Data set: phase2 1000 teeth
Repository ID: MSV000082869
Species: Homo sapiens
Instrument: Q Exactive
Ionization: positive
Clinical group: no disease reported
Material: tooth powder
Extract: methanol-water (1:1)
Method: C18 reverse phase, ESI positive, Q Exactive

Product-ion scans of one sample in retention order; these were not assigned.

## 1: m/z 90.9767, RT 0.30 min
mass           abundance [%]
=============================
90.9767        100
79.0182        26
88.0233        6

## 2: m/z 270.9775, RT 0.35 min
mass           abundance [%]
=============================
135.0029       100
80.9481        33
234.9817       11
212.1118       8
212.9998       7
169.1338       2
96.9218        2

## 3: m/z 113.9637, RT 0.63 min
mass           abundance [%]
=============================
86.0602        100
90.9477        14
113.9636       5
108.9584       4

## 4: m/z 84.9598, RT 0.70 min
mass           abundance [%]
=============================
84.9599        100
85.0398        36
85.0476        18
85.0286        15
85.0761        14
85.0651        12
85.0843        2

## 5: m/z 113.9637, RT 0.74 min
mass           abundance [%]
=============================
90.9478        100
86.0602        88
113.9638       38
108.9585       26
91.0573        18
97.0285        8
96.0444        5
96.0808        5
79.0546        2

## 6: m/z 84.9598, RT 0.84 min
mass           abundance [%]
=============================
84.9599        100
85.0398        27
85.0286        15
85.0476        12
85.0762        12
85.0649        8

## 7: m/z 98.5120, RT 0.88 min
mass           abundance [%]
=============================
87.0042        100
90.9478        12
96.0094        9
77.9990        8
81.0700        2

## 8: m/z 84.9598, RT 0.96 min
mass           abundance [%]
=============================
84.9598        100
85.0398        22
85.0761        12
85.0285        11
85.0475        11
85.0649        4
85.0842        2

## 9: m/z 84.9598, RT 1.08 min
mass           abundance [%]
=============================
84.9598        100
85.0398        27
85.0761        14
85.0286        13
85.0474        12
85.0649        6

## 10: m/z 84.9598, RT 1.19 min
mass           abundance [%]
=============================
84.9598        100
85.0397        18
85.0286        11
85.0475        10
85.0761        10
85.0648        7
85.0842        1

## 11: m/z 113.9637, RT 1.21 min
mass           abundance [%]
=============================
90.9477        100
86.0601        40
113.9637       35
108.9583       26
91.0574        22
96.0443        6
97.0646        5
96.0808        4
79.0544        4
97.0284        2

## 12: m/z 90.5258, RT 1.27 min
mass           abundance [%]
=============================
79.0180        100
88.0232        49

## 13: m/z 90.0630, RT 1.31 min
mass           abundance [%]
=============================
79.0181        100
88.0232        47
90.0631        15
87.0042        10

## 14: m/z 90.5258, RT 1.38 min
mass           abundance [%]
=============================
79.0181        100
88.0232        41

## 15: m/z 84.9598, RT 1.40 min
mass           abundance [%]
=============================
84.9598        100
85.0398        21
85.0476        12
85.0286        10
85.0760        10
85.0649        8
85.0841        2

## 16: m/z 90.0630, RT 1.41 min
mass           abundance [%]
=============================
79.0180        100
88.0232        41
90.0632        8

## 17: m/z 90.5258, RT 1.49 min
mass           abundance [%]
=============================
79.0180        100
88.0231        44
76.5152        17
79.5196        2

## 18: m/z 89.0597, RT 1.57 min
mass           abundance [%]
=============================
87.0042        100
89.0598        32
77.9990        6

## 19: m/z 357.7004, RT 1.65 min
mass           abundance [%]
=============================
110.0713       100
183.1492       68
86.0965        41
235.1190       35
173.0921       33
211.1441       13
166.0611       12
292.1400       11
274.1311       8
310.1508       8
98.0600        7
155.0816       7
332.1715       7
162.1028       7
207.1241       6
336.1552       6
138.0661       6
136.0755       5
126.0551       4
127.0865       4
195.1133       4
129.1023       3
116.0705       3
120.0808       3
115.0866       3
93.0446        2
86.0602        2
184.1526       2

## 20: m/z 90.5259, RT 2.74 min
mass           abundance [%]
=============================
79.0181        100
88.0233        36
76.5154        24
85.5204        4

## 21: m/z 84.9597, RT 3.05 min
mass           abundance [%]
=============================
84.9598        100
85.0397        38
85.0762        22
85.0284        10
85.0476        8
85.0647        6
84.9116        2

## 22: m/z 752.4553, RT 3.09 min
mass           abundance [%]
=============================
169.1335       100
197.1283       45
86.0965        30
415.2549       25
310.2119       16
534.3282       12
506.3335       7
219.1340       6
435.2602       6
338.2062       3
282.2171       3
136.0756       2

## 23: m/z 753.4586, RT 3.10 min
mass           abundance [%]
=============================
169.1335       100
86.0965        38
197.1283       38
170.1371       28
416.2580       18
198.1318       16
415.2548       15
310.2129       13
535.3321       12
311.2156       9
507.3360       6
219.1340       6
436.2622       5
87.0998        4
534.3282       4
212.1400       4
115.0868       4
120.0808       4
435.2602       4
136.0754       3

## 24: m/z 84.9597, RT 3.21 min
mass           abundance [%]
=============================
84.9598        100
85.0398        38
85.0760        29
85.0287        12
85.0475        10
85.0649        6
84.9115        3

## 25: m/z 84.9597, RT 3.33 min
mass           abundance [%]
=============================
84.9598        100
85.0398        46
85.0764        25
85.0476        11
85.0286        8
85.0841        3

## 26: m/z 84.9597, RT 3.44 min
mass           abundance [%]
=============================
84.9598        100
85.0396        35
85.0762        19
85.0285        7
85.0478        5
85.0650        4
85.0844        3

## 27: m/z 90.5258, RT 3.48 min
mass           abundance [%]
=============================
79.0181        100
88.0234        50

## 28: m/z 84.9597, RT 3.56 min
mass           abundance [%]
=============================
84.9599        100
85.0399        39
85.0762        27
85.0647        11
85.0285        7

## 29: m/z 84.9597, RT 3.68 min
mass           abundance [%]
=============================
84.9598        100
85.0397        39
85.0762        24
85.0479        6
85.0648        4

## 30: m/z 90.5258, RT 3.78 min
mass           abundance [%]
=============================
79.0182        100
88.0232        23

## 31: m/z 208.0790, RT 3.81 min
mass           abundance [%]
=============================
84.9599        100
208.0792       92
143.9969       49
102.9703       25
125.9863       17
120.9810       12
162.0076       5
167.0129       3
166.0327       3
149.0597       2
193.0559       2

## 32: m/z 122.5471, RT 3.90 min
mass           abundance [%]
=============================
79.0181        100
88.0233        43

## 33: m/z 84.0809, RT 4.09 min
mass           abundance [%]
=============================
84.0446        100
84.0810        50
84.0555        13

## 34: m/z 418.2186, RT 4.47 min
mass           abundance [%]
=============================
119.0856       100
120.0889       92
121.0922       27
122.0955       4
136.0837       3
135.0804       3
91.0542        3

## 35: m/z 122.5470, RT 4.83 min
mass           abundance [%]
=============================
79.0181        100
88.0233        42
95.0493        3

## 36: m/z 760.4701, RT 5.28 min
mass           abundance [%]
=============================
385.2335       100
113.0597       99
255.1703       28
88.0394        8
273.1806       5
184.0734       3
168.1384       3

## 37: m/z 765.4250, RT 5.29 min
mass           abundance [%]
=============================
765.4259       100
407.2153       42
321.1781       31
113.0597       16
679.3876       15
251.1730       14
337.2085       11
381.1995       11
212.1647       4
319.2005       4
255.1692       2
88.0394        2
593.3553       2
89.0597        2
277.1530       1
339.1873       1
425.2269       1
342.8814       1
133.0859       1
313.8287       1
138.0106       1
123.9900       1

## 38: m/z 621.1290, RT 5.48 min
mass           abundance [%]
=============================
171.0587       100
621.1298       78
97.0759        32
125.0709       31
100.0216       25
229.0467       9
201.0507       8
241.0451       7
417.0920       7
93.9777        5
79.9542        4

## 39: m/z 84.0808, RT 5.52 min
mass           abundance [%]
=============================
84.0445        100
84.0809        46
84.0558        14

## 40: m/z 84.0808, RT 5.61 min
mass           abundance [%]
=============================
84.0445        100
84.0808        43

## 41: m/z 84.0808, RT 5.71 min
mass           abundance [%]
=============================
84.0445        100
84.0807        42
84.0556        14

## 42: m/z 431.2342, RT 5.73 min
mass           abundance [%]
=============================
375.1719       100
263.0464       77
319.1090       74
431.2351       3

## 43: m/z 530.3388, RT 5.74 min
mass           abundance [%]
=============================
375.1721       100
431.2344       48
319.1091       44
487.2971       27
263.0466       21
377.1785       14
376.1755       11
433.2417       7
320.1124       4
321.1151       4
264.0504       3
432.2375       3
489.3034       2

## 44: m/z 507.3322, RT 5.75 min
mass           abundance [%]
=============================
378.1808       100
377.1781       82
434.2437       64
490.3064       56
321.1150       39
322.1177       28
433.2413       25
376.1753       24
320.1123       19
265.0519       17
264.0497       13
266.0550       7
263.0460       4
319.1091       4
432.2372       3

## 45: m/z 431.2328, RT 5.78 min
mass           abundance [%]
=============================
375.1721       100
263.0466       76
319.1092       72
431.2342       3

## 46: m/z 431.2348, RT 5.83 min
mass           abundance [%]
=============================
375.1720       100
263.0465       74
319.1091       72
431.2323       3

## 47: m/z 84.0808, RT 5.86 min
mass           abundance [%]
=============================
84.0809        100
79.9671        4

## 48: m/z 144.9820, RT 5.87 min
mass           abundance [%]
=============================
121.9662       100
100.1121       30
103.9556       14
144.9822       8
81.0146        3

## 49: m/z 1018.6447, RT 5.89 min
mass           abundance [%]
=============================
532.3546       100
531.2605       94
532.2639       88
375.1720       71
487.2969       36
431.2342       35
319.1093       25
263.0470       8

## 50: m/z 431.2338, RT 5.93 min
mass           abundance [%]
=============================
375.1720       100
319.1091       71
263.0466       70
431.2350       4

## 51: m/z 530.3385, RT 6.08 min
mass           abundance [%]
=============================
375.1720       100
319.1091       43
431.2345       42
487.2974       27
263.0465       22
377.1783       13
376.1756       11
433.2414       7
320.1129       5
321.1155       5
143.0705       4
264.0496       3
432.2366       3
489.3055       3
